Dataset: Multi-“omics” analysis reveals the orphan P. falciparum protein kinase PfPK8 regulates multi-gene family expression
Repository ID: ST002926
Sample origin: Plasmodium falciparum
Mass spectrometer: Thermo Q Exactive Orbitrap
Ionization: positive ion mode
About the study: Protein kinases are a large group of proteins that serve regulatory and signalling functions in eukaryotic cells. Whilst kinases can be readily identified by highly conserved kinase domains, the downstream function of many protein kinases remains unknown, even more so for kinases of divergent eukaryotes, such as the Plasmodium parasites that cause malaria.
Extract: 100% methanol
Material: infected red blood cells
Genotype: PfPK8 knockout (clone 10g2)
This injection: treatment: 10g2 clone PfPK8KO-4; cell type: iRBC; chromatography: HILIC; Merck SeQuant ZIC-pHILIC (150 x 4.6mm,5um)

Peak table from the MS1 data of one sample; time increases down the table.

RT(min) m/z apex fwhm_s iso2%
3.87 1072.310 6.4e5 7 -
3.87 630.198 6.3e5 9 -
3.87 1208.077 6.3e5 7 -
3.87 87.735 5.5e5 3 -
3.87 314.278 5.2e5 18 -
3.87 644.206 4.7e5 7 -
3.87 894.751 4.6e5 10 -
3.87 552.159 4.6e5 16 -
3.87 790.248 4.1e5 13 -
3.87 92.913 2.5e5 5 -
3.87 225.061 2.5e5 10 -
3.88 898.783 1.0e6 7 -
3.88 872.767 9.1e5 9 -
3.88 337.274 8.0e5 9 -
3.88 876.798 7.3e5 11 -
3.88 1235.103 7.1e5 7 -
3.88 870.752 6.4e5 9 -
3.88 1233.087 5.9e5 5 -
3.88 322.077 5.8e5 15 -
3.88 225.043 5.0e5 9 -
3.88 996.307 4.5e5 11 -
3.88 1207.078 4.2e5 10 -
3.88 850.783 2.9e5 4 -
3.88 598.110 2.4e5 5 -
3.90 341.305 1.3e6 20 -
3.90 1205.316 1.1e6 11 85
3.90 568.192 9.0e5 10 27
3.90 299.062 7.4e5 14 -
3.90 248.058 6.5e5 10 -
3.90 555.176 6.2e5 9 -
3.90 87.287 5.9e5 4 -
3.90 360.274 5.7e5 11 -
3.90 900.797 5.4e5 9 -
3.90 463.130 5.1e5 12 -
3.91 1203.331 6.7e5 15 -
3.91 649.632 5.1e5 11 -
3.91 87.063 3.1e5 5 -
3.91 118.086 2.3e5 5 -
3.93 513.318 9.5e5 9 -
3.93 299.258 6.3e5 6 -
